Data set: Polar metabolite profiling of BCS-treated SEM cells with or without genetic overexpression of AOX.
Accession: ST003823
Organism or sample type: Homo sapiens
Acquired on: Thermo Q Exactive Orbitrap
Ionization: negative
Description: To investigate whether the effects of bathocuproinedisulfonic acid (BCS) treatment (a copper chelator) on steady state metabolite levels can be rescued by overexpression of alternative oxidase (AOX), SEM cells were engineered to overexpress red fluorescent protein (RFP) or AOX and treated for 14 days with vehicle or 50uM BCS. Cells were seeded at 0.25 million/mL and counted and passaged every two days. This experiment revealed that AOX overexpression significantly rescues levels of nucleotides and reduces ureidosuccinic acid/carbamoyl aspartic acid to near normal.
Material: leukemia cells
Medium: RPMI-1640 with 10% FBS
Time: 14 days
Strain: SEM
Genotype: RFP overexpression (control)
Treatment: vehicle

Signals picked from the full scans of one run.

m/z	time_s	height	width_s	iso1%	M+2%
259.984	112	1.0e6	10	-	-
94.114	112	9.5e5	7	-	-
305.019	112	8.3e5	8	-	-
151.981	112	8.2e5	10	-	-
868.577	112	7.6e5	9	-	-
94.753	112	6.7e5	10	-	-
751.554	112	6.6e5	16	-	-
105.751	112	6.4e5	10	-	-
168.966	112	6.2e5	12	-	-
422.769	112	6.1e5	7	-	-
815.031	112	6.0e5	6	-	-
123.999	112	5.7e5	12	-	-
745.561	112	4.6e5	33	-	-
844.577	112	4.1e5	15	-	-
108.003	112	4.0e5	10	-	-
832.988	112	3.8e5	7	-	-
225.010	112	3.6e5	8	-	-
337.012	112	3.6e5	8	-	-
279.161	112	3.1e5	8	-	-
485.991	112	2.6e5	8	-	-
94.113	112	2.4e5	9	-	-
282.252	112	2.3e5	10	-	-
338.106	112	2.0e5	10	-	-
426.988	113	7.2e5	9	-	-
277.145	113	2.9e5	8	-	-
698.562	113	2.4e5	8	-	-
506.978	113	2.3e5	12	-	-
224.002	113	1.1e6	9	-	-
447.135	113	9.3e5	9	-	-
818.559	113	9.1e5	12	-	-
212.002	113	9.0e5	10	-	-
742.542	113	7.0e5	18	-	-
241.217	113	6.8e5	9	-	-
379.203	113	6.7e5	10	-	-
383.007	113	6.5e5	9	-	-
185.969	113	6.0e5	12	-	-
239.060	113	6.0e5	10	-	-
352.981	113	5.9e5	14	-	-
423.228	113	5.7e5	10	-	-
257.990	113	5.3e5	9	-	-
